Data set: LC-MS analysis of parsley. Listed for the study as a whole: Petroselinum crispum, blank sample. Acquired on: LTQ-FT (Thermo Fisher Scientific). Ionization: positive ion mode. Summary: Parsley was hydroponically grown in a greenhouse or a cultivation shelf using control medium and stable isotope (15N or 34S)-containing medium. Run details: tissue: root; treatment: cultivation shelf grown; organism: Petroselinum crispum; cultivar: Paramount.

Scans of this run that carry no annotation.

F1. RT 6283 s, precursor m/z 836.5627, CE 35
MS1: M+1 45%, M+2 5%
peakList = [(245.200, 54), (263.796, 40), (313.346, 999), (314.291, 956), (315.329, 64), (337.261, 342), (338.381, 398), (466.389, 79), (539.487, 534), (540.360, 528), (541.366, 244), (563.258, 367), (564.456, 252), (565.331, 88), (575.516, 394), (576.619, 831), (577.602, 116), (594.086, 65), (702.326, 58), (749.800, 48), (766.249, 77), (784.528, 50), (789.000, 56), (802.517, 554), (803.433, 51), (806.634, 42)]

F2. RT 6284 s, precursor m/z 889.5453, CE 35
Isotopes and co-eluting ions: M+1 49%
peakList = [(550.561, 100), (551.385, 467), (583.407, 46), (609.529, 66), (610.532, 273), (611.395, 999), (861.760, 198)]

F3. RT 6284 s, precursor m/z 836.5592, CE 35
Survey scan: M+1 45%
peakList = [(313.362, 999), (337.280, 416), (539.322, 698), (563.370, 292), (575.543, 667), (801.580, 173), (819.532, 70)]

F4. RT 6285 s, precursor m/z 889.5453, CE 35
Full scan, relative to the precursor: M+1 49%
peakList = [(551.359, 403), (552.417, 134), (611.304, 999), (612.325, 255), (861.693, 143), (862.764, 72)]

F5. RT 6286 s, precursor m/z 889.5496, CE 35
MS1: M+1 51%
peakList = [(550.511, 94), (551.376, 456), (583.445, 44), (609.323, 43), (610.339, 231), (611.324, 999), (861.169, 70), (861.783, 150)]

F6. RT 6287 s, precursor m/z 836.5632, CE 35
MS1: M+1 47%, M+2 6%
peakList = [(313.279, 999), (331.022, 40), (337.245, 465), (465.292, 84), (539.390, 829), (563.337, 302), (575.505, 677), (576.651, 43), (593.404, 43), (801.510, 179), (818.770, 40), (819.517, 61)]

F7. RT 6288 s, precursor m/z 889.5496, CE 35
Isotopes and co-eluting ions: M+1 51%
peakList = [(551.355, 416), (552.363, 109), (611.279, 999), (612.370, 263), (861.651, 150), (862.750, 72)]

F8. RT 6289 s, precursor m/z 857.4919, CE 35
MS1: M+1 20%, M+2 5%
peakList = [(577.330, 130), (595.456, 54), (601.407, 228), (619.272, 176), (631.397, 999)]

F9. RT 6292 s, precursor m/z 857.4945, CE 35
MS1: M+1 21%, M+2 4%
peakList = [(577.371, 145), (595.136, 93), (601.268, 215), (619.330, 206), (631.291, 999)]

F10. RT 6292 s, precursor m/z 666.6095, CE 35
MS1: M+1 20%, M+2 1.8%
peakList = [(255.254, 57), (368.188, 50), (373.152, 94), (411.277, 82), (422.071, 137), (427.268, 193), (435.273, 82), (439.378, 76), (468.332, 50), (470.451, 63), (480.435, 57), (482.495, 50), (501.196, 63), (503.423, 170), (513.884, 51), (520.089, 63), (528.604, 45), (545.413, 69), (564.324, 116), (585.454, 76), (598.948, 146), (599.621, 106), (606.360, 194), (609.348, 82), (611.896, 70), (617.574, 170), (620.445, 107), (625.677, 63), (631.501, 225), (633.307, 63), (635.298, 182), (640.798, 75), (648.733, 999), (649.394, 50)]

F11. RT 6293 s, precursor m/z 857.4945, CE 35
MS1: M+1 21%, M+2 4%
peakList = [(577.356, 140), (595.151, 47), (601.274, 173), (602.370, 41), (619.266, 145), (631.321, 999), (632.328, 364)]

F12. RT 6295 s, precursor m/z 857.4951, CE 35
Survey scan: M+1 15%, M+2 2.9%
peakList = [(577.354, 159), (595.275, 68), (601.199, 148), (619.370, 176), (631.402, 999), (839.544, 41)]

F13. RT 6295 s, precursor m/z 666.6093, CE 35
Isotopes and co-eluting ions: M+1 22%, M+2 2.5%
peakList = [(243.215, 60), (259.209, 92), (264.899, 152), (330.210, 99), (341.086, 61), (389.414, 53), (405.442, 60), (411.150, 53), (424.426, 73), (443.499, 178), (451.403, 47), (453.286, 99), (465.883, 66), (474.410, 40), (513.182, 86), (517.794, 99), (552.397, 62), (556.732, 104), (565.096, 120), (566.209, 79), (579.735, 70), (581.438, 73), (585.470, 101), (589.433, 115), (595.562, 66), (602.778, 61), (603.563, 348), (610.436, 210), (617.428, 256), (620.818, 87), (634.452, 322), (635.521, 132), (648.690, 999), (649.597, 290)]

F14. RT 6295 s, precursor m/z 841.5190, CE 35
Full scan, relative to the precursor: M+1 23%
peakList = [(377.347, 53), (579.325, 191), (585.268, 83), (603.389, 173), (615.629, 999)]

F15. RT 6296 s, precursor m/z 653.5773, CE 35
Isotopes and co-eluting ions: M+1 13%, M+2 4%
peakList = [(201.180, 219), (205.153, 98), (215.125, 150), (218.900, 141), (229.027, 92), (251.832, 50), (271.303, 357), (272.144, 79), (313.074, 75), (318.719, 95), (327.289, 62), (333.233, 88), (341.164, 115), (355.312, 189), (371.398, 143), (383.325, 999), (384.688, 50), (389.390, 180), (393.242, 62), (401.409, 389), (518.992, 49), (520.250, 219), (521.070, 202), (550.330, 141), (586.093, 46), (591.783, 52), (593.337, 380), (594.542, 105), (595.719, 56), (603.428, 125), (604.595, 111), (608.999, 46), (617.161, 49), (621.461, 147), (625.550, 98), (635.542, 729)]

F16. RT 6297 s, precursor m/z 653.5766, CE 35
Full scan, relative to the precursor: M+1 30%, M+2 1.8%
peakList = [(187.039, 97), (191.117, 62), (201.013, 178), (204.909, 73), (213.161, 42), (215.157, 201), (219.068, 144), (271.119, 138), (272.338, 79), (283.300, 44), (313.272, 57), (327.379, 41), (341.209, 52), (351.421, 62), (355.308, 116), (369.307, 119), (371.394, 119), (383.364, 999), (389.332, 338), (391.148, 62), (401.388, 272), (407.163, 79), (517.599, 68), (521.232, 170), (549.482, 49), (565.507, 114), (593.309, 318), (594.580, 108), (595.416, 43), (604.502, 55), (607.758, 54), (617.801, 47), (621.378, 100), (626.443, 62), (635.625, 577), (637.347, 57)]

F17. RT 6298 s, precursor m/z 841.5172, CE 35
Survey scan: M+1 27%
peakList = [(377.402, 45), (579.394, 147), (585.414, 63), (603.296, 156), (615.620, 999)]

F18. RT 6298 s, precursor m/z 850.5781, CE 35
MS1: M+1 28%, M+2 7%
peakList = [(313.285, 391), (313.918, 71), (337.389, 347), (355.144, 83), (359.395, 117), (385.962, 79), (388.167, 53), (434.465, 117), (441.078, 48), (458.233, 71), (464.688, 57), (488.165, 48), (537.203, 48), (538.460, 201), (539.345, 312), (563.276, 775), (573.748, 74), (575.519, 338), (576.288, 57), (591.199, 44), (594.026, 48), (611.841, 53), (613.255, 96), (624.356, 999), (636.364, 161), (637.081, 89), (683.413, 55), (715.458, 74), (759.712, 79), (763.173, 48), (768.270, 57), (789.411, 49), (791.678, 62), (801.609, 174), (831.872, 213), (832.541, 233)]

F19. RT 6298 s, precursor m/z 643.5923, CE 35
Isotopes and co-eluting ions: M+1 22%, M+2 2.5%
peakList = [(206.026, 149), (247.069, 134), (268.168, 109), (293.131, 120), (308.219, 119), (332.296, 120), (355.287, 443), (359.336, 183), (365.721, 178), (371.898, 134), (445.094, 135), (447.800, 325), (452.817, 149), (478.153, 149), (495.599, 150), (505.072, 236), (516.543, 134), (536.263, 237), (539.277, 178), (543.558, 121), (552.111, 135), (554.546, 134), (566.444, 149), (571.724, 178), (572.850, 208), (583.409, 559), (585.635, 195), (587.705, 294), (594.739, 282), (597.929, 149), (599.470, 311), (600.493, 501), (601.726, 107), (612.618, 105), (625.384, 999), (626.372, 134)]

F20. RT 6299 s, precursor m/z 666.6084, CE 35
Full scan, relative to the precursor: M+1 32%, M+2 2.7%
peakList = [(262.998, 142), (269.930, 90), (287.060, 81), (382.836, 153), (423.167, 142), (465.371, 221), (469.483, 73), (479.362, 133), (497.552, 98), (520.615, 89), (522.450, 90), (540.658, 99), (548.393, 98), (549.176, 81), (561.662, 90), (564.470, 46), (565.775, 63), (573.175, 250), (586.304, 206), (604.515, 98), (606.943, 98), (611.238, 107), (613.815, 221), (617.671, 116), (621.412, 338), (623.727, 133), (629.958, 63), (636.040, 275), (639.543, 310), (648.708, 610), (649.513, 999), (650.419, 394), (651.536, 72)]

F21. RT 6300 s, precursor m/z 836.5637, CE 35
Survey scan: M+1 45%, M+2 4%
peakList = [(313.357, 999), (337.358, 369), (465.294, 73), (539.399, 642), (563.365, 314), (575.494, 802), (783.671, 41), (801.561, 188), (818.565, 40), (819.489, 99)]

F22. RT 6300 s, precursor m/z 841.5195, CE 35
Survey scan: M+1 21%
peakList = [(377.346, 61), (561.350, 73), (579.340, 174), (585.362, 78), (603.292, 232), (615.553, 999)]

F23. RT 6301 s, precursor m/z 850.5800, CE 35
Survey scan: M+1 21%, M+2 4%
peakList = [(253.291, 76), (267.197, 71), (337.103, 164), (355.225, 228), (369.206, 65), (415.140, 60), (419.437, 66), (422.875, 147), (431.010, 50), (453.228, 66), (495.755, 50), (538.779, 443), (539.461, 698), (563.223, 999), (563.862, 54), (569.447, 87), (575.508, 657), (588.690, 55), (624.415, 983), (631.749, 55), (673.602, 44), (696.132, 60), (716.923, 60), (769.079, 60), (772.376, 55), (786.565, 55), (793.787, 77), (797.596, 147), (800.916, 186), (801.525, 55), (803.626, 103), (813.871, 44), (832.165, 104)]

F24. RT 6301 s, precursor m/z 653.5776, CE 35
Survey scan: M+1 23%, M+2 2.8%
peakList = [(201.120, 192), (205.015, 117), (215.145, 106), (219.094, 54), (229.057, 48), (247.151, 51), (271.183, 235), (273.154, 72), (285.067, 48), (299.162, 59), (333.325, 133), (355.227, 189), (369.372, 59), (371.436, 136), (383.421, 999), (384.244, 61), (389.294, 78), (396.426, 45), (401.371, 152), (415.366, 67), (442.361, 47), (463.562, 42), (521.379, 104), (524.272, 70), (537.456, 64), (589.448, 48), (590.267, 45), (593.268, 277), (594.438, 106), (604.191, 89), (609.274, 122), (618.499, 81), (621.810, 70), (626.505, 69), (635.101, 154), (635.715, 252)]

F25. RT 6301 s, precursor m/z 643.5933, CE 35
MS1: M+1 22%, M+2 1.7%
peakList = [(223.171, 356), (261.901, 217), (272.316, 179), (281.261, 303), (283.250, 198), (285.128, 236), (336.731, 393), (341.868, 236), (356.126, 805), (371.092, 634), (372.100, 921), (421.958, 159), (446.006, 703), (454.162, 276), (461.439, 537), (469.237, 237), (475.495, 159), (484.306, 126), (509.402, 436), (527.402, 393), (541.360, 239), (549.404, 178), (555.745, 256), (567.423, 373), (576.526, 336), (581.138, 181), (594.432, 395), (600.612, 278), (607.104, 160), (615.714, 685), (625.451, 999), (626.354, 902)]

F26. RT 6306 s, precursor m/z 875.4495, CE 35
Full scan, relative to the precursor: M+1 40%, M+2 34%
peakList = [(337.337, 120), (365.427, 46), (375.043, 173), (393.089, 82), (553.621, 43), (594.537, 138), (595.420, 844), (613.168, 973), (619.251, 607), (637.341, 999), (649.515, 170), (832.306, 67)]

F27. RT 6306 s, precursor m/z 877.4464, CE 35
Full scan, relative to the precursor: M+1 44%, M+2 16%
peakList = [(337.241, 190), (395.349, 124), (497.401, 164), (557.038, 190), (560.783, 110), (597.396, 408), (613.114, 500), (614.430, 177), (615.193, 581), (620.293, 137), (621.232, 999), (639.232, 809), (649.290, 217), (650.616, 177), (662.172, 110), (831.803, 137), (851.597, 290), (854.148, 480)]

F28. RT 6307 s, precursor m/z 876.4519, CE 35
peakList = [(376.163, 158), (613.436, 999), (619.443, 188), (638.486, 111), (685.604, 250), (711.729, 189), (802.551, 157), (818.756, 174)]

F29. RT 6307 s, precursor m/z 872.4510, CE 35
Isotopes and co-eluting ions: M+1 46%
peakList = [(278.188, 98), (313.286, 112), (382.459, 166), (482.478, 195), (533.365, 153), (549.103, 221), (555.826, 127), (560.263, 207), (592.312, 768), (593.329, 180), (616.258, 999), (634.247, 699), (708.110, 125), (743.532, 265), (797.606, 139), (825.457, 98), (844.491, 200), (857.926, 235)]

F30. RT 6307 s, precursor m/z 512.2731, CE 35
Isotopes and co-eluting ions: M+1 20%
peakList = [(257.325, 224), (286.093, 179), (424.779, 225), (450.751, 192), (452.990, 352), (465.766, 350), (466.876, 625), (469.144, 258), (470.894, 999), (475.851, 240), (480.534, 145), (483.789, 207), (489.061, 559), (491.305, 208), (492.249, 290), (495.215, 129), (497.758, 145), (509.268, 208)]

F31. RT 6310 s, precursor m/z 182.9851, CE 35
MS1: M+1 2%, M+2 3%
peakList = [(141.830, 999)]

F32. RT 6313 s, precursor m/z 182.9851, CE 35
peakList = [(141.842, 999)]

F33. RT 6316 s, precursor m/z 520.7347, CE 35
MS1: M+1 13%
peakList = [(430.996, 44), (476.695, 211), (477.964, 92), (479.766, 999), (483.663, 51), (493.057, 62), (494.388, 76), (502.930, 42), (511.409, 79), (514.802, 58)]

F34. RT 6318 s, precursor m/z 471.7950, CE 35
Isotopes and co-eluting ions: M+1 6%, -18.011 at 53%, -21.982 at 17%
peakList = [(218.124, 355), (244.309, 118), (245.253, 66), (334.979, 90), (346.380, 80), (415.135, 66), (426.766, 95), (428.407, 219), (430.255, 999), (431.044, 93), (431.689, 413), (440.244, 59), (441.250, 88), (443.179, 153), (448.190, 357), (448.880, 94), (449.781, 174), (450.782, 368), (451.844, 345), (453.902, 195), (457.656, 204), (458.368, 211), (462.259, 95), (465.016, 166)]

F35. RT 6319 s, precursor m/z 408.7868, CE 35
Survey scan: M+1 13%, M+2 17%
peakList = [(318.000, 57), (318.862, 999), (364.050, 81), (390.664, 64)]

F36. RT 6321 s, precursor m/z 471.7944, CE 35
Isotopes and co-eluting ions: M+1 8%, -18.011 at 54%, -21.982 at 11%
peakList = [(217.949, 560), (252.069, 107), (312.158, 158), (313.090, 133), (315.269, 264), (327.813, 171), (376.664, 146), (386.020, 248), (389.677, 108), (391.758, 158), (400.155, 302), (422.665, 120), (425.437, 133), (428.877, 196), (430.175, 665), (431.870, 356), (434.324, 261), (436.210, 145), (443.704, 132), (444.989, 171), (447.806, 306), (449.250, 301), (451.666, 999), (453.032, 188), (454.009, 133), (456.374, 183), (457.738, 714), (458.532, 343), (460.470, 197), (462.337, 420), (464.146, 546), (466.235, 209), (467.012, 238)]

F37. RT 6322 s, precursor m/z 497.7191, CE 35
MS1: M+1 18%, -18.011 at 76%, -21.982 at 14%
peakList = [(347.308, 283), (368.780, 185), (394.021, 185), (397.070, 153), (407.829, 202), (409.851, 189), (422.927, 318), (423.931, 418), (437.323, 267), (438.067, 208), (439.118, 430), (453.076, 419), (454.231, 617), (460.851, 451), (463.516, 137), (466.463, 152), (467.275, 153), (469.557, 861), (470.200, 120), (474.881, 382), (476.285, 332), (479.075, 999), (479.997, 434), (480.792, 233), (484.908, 935), (488.776, 318), (489.771, 253), (493.694, 515), (497.712, 266)]

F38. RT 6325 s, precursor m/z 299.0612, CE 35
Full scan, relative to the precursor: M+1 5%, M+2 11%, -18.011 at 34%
peakList = [(88.080, 43), (254.029, 104), (255.000, 181), (257.769, 46), (261.890, 49), (271.005, 222), (276.118, 60), (278.048, 178), (280.007, 55), (280.974, 999), (284.727, 101)]

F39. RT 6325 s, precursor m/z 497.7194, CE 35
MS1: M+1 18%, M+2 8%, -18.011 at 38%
peakList = [(245.045, 163), (248.215, 129), (335.243, 184), (344.075, 105), (390.745, 94), (406.843, 219), (412.121, 83), (417.138, 127), (422.885, 175), (424.053, 221), (425.745, 367), (437.457, 105), (452.860, 331), (455.759, 128), (464.213, 206), (468.821, 144), (469.904, 450), (474.718, 280), (475.871, 184), (479.358, 999), (480.247, 326), (482.959, 222), (484.253, 241), (487.916, 312), (497.721, 357)]

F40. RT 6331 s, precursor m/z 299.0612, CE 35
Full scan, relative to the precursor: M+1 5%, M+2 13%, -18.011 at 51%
peakList = [(239.211, 58), (253.016, 119), (257.997, 42), (262.744, 136), (270.940, 134), (280.972, 999), (283.341, 152), (294.023, 78)]
